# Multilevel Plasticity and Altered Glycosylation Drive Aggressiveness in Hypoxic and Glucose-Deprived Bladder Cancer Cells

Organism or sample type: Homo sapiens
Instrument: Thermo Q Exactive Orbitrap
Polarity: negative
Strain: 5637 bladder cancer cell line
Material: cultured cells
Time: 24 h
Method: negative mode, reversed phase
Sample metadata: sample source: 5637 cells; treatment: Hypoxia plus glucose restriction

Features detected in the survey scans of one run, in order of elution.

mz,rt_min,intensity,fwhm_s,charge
231.855,1.20,9.3e4,12,-
281.847,1.20,9.0e4,9,-
316.825,1.20,8.9e4,8,-
210.834,1.20,8.7e4,12,-
247.859,1.20,8.3e4,12,-
365.816,1.20,7.8e4,8,-
302.827,1.20,6.7e4,7,-
285.878,1.20,6.7e4,6,-
270.912,1.20,5.8e4,9,-
234.912,1.20,5.0e4,6,-
225.898,1.23,5.3e5,10,-
184.944,1.23,4.2e5,61,-
163.941,1.23,2.2e5,77,-
232.915,1.23,1.8e5,15,-
227.895,1.23,1.8e5,27,-
241.883,1.23,1.3e5,14,-
155.867,1.23,1.0e5,30,-
316.733,1.23,1.0e5,9,-
142.875,1.23,9.9e4,56,-
332.797,1.23,7.0e4,6,-
235.927,1.25,5.4e5,51,-
221.843,1.25,5.1e5,43,-
267.849,1.25,4.3e5,40,-
297.828,1.25,3.7e5,52,-
281.856,1.25,1.9e5,55,-
213.873,1.25,1.9e5,14,-
150.946,1.25,1.6e5,461,-
127.881,1.25,9.4e4,44,-
291.876,1.25,7.8e4,6,-
257.882,1.25,6.9e4,8,-
294.887,1.25,6.6e4,5,-
496.946,1.27,1.1e5,6,-
75.008,1.27,1.1e5,44,-
123.877,1.27,9.0e4,22,-
129.019,1.29,6.0e5,4,-
208.983,1.29,5.8e5,5,-
223.918,1.29,5.7e5,5,-
404.055,1.29,5.1e5,4,-
540.056,1.29,4.9e5,4,-
347.041,1.29,4.7e5,5,-
148.980,1.29,3.7e5,4,-
380.001,1.29,3.6e5,4,-
426.039,1.29,3.2e5,4,-
239.913,1.29,2.8e5,4,-
149.003,1.29,2.6e5,5,-
205.952,1.29,2.4e5,5,-
390.030,1.29,2.4e5,5,-
604.072,1.29,2.2e5,6,-
240.921,1.29,2.0e5,5,-
277.975,1.29,1.4e5,6,-
315.835,1.29,1.1e5,27,-
317.831,1.29,8.0e4,13,-
208.954,1.31,4.7e5,5,-
217.884,1.31,3.0e5,6,-
234.956,1.31,3.0e5,5,-
225.916,1.31,1.8e5,10,-
198.925,1.31,1.8e5,5,-
226.981,1.31,1.8e5,6,-
162.833,1.31,1.2e5,13,-
113.024,1.31,1.0e5,268,-
579.029,1.31,9.7e4,29,-
174.865,1.36,2.4e5,64,-
101.023,1.36,2.3e5,338,-
269.846,1.36,7.1e4,26,-
312.740,1.38,9.0e4,5,-
302.827,1.38,5.7e4,5,-
224.827,1.40,4.5e5,22,-
222.830,1.40,4.3e5,21,-
204.864,1.40,1.7e5,37,-
226.824,1.40,1.5e5,29,-
181.900,1.40,1.0e5,57,-
171.904,1.40,6.6e4,7,-
194.899,1.40,6.1e4,21,-
257.958,1.44,1.7e5,10,-
234.856,1.44,1.6e5,41,-
188.046,1.44,1.2e5,9,-
260.046,1.46,5.6e5,8,-
265.990,1.46,5.2e5,12,-
198.075,1.46,4.6e5,7,-
275.011,1.46,2.4e5,8,-
255.961,1.46,2.4e5,10,-
250.017,1.46,2.1e5,12,-
267.987,1.46,1.9e5,7,-
275.022,1.46,1.8e5,8,-
218.062,1.46,1.6e5,7,-
344.006,1.46,1.3e5,8,-
293.009,1.46,1.2e5,7,-
200.972,1.46,1.2e5,7,-
392.947,1.46,1.2e5,5,-
244.068,1.46,1.2e5,9,-
264.068,1.46,1.1e5,5,-
327.990,1.46,1.1e5,9,-
124.885,1.46,9.8e4,82,-
282.980,1.46,9.3e4,8,-
328.034,1.46,9.0e4,9,-
236.073,1.46,7.2e4,8,-
209.935,1.46,6.0e4,25,-
303.051,1.49,5.8e5,7,-
330.070,1.49,3.0e5,5,-
365.052,1.49,2.4e5,7,-
